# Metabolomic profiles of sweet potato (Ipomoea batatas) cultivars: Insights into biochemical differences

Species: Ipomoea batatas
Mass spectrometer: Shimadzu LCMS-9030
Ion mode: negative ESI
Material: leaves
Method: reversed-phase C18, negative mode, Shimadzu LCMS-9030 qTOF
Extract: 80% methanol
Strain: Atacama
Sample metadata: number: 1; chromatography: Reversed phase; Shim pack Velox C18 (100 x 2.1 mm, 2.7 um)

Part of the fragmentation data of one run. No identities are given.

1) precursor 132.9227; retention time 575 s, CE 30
100.9338 999

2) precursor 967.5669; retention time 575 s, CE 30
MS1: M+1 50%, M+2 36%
263.2025 538
397.1350 999

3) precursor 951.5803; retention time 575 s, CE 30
951.5868 999

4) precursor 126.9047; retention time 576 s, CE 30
126.9038 999

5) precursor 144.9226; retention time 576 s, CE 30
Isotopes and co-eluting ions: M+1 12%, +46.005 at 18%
100.9335 999

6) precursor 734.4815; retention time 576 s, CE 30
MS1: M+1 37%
277.2183 999
734.4816 348

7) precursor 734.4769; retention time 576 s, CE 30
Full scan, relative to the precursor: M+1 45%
277.2183 999
734.4798 431

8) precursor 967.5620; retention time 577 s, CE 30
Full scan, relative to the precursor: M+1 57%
277.2166 747
397.1364 999

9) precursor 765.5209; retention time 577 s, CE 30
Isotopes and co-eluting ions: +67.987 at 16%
255.2332 288
277.2149 132
765.5173 999

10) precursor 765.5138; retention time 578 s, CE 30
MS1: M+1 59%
277.2171 208
505.3052 214
765.5167 999

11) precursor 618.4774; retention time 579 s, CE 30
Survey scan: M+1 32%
618.4785 999

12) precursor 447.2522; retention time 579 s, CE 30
279.2334 999

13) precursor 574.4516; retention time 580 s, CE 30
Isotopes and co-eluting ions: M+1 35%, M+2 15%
333.2113 29
574.4513 999

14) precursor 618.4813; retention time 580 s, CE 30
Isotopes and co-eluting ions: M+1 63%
284.2709 38
618.4786 999

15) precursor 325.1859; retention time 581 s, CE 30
183.0121 999
325.1856 649

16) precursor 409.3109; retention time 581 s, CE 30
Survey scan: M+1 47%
335.2395 90
409.3118 999

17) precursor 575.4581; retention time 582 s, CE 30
575.4560 999

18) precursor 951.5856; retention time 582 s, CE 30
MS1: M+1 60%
302.7567 999

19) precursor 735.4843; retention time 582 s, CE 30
277.2173 999
278.2221 691
735.4799 846

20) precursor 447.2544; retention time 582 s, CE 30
279.2323 999

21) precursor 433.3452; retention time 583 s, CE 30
152.9958 317
265.1559 330
433.3483 999

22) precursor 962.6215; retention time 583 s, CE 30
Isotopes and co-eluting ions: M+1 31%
379.1269 999
740.6190 554
875.8059 490
916.6157 834

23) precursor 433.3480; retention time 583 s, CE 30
433.3474 999

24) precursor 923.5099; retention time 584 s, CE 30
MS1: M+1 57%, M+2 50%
171.0068 233
415.2257 143
923.5071 999

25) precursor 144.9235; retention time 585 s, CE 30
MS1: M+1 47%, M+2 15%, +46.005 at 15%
100.9334 999

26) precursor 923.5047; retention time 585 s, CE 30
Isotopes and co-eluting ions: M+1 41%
171.0065 384
415.2297 160
923.5108 999

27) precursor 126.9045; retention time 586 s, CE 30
126.9038 999

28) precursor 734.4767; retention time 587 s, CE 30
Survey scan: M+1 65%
277.2177 999
734.4815 345

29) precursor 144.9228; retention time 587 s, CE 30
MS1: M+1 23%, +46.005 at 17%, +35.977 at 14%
100.9324 999
116.9301 475

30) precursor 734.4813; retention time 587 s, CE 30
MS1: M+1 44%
277.2184 999
734.4704 208
734.4857 202

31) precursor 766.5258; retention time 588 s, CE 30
730.5438 299
766.5242 999

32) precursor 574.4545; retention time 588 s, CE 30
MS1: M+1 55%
574.3011 66
574.4523 999
574.6612 27

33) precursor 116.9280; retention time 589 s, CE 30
100.9272 999

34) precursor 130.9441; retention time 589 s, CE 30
100.9324 999

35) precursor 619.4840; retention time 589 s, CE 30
619.4806 999

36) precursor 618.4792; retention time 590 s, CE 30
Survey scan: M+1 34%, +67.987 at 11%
350.2387 65
618.4792 999

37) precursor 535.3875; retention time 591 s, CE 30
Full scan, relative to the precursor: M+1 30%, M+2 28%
226.5252 999

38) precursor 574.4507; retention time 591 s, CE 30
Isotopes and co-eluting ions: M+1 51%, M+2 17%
574.3559 124
574.4531 999

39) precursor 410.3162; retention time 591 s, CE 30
410.3153 999

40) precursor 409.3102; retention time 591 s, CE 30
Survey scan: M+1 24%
335.2398 62
409.3128 999

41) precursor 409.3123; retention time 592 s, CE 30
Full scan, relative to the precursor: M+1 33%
112.7198 17
335.2393 63
409.3123 999

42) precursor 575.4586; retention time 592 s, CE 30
333.2084 113
575.4538 999

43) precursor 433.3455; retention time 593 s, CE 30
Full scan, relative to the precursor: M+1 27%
265.1600 295
433.3439 999

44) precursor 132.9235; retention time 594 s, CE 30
100.9333 999
115.9206 691

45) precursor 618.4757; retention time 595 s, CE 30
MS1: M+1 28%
350.2343 155
618.4781 999

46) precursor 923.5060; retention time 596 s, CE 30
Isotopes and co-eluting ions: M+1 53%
171.0055 351
923.5084 999

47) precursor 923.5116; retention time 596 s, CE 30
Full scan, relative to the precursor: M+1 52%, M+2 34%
171.0050 368
695.4780 312
923.5071 999

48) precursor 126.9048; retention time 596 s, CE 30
126.9046 999

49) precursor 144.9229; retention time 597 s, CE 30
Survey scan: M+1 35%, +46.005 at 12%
100.9338 999

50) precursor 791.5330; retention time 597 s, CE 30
246.6782 171
791.5313 999

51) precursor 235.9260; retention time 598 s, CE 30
101.9417 999
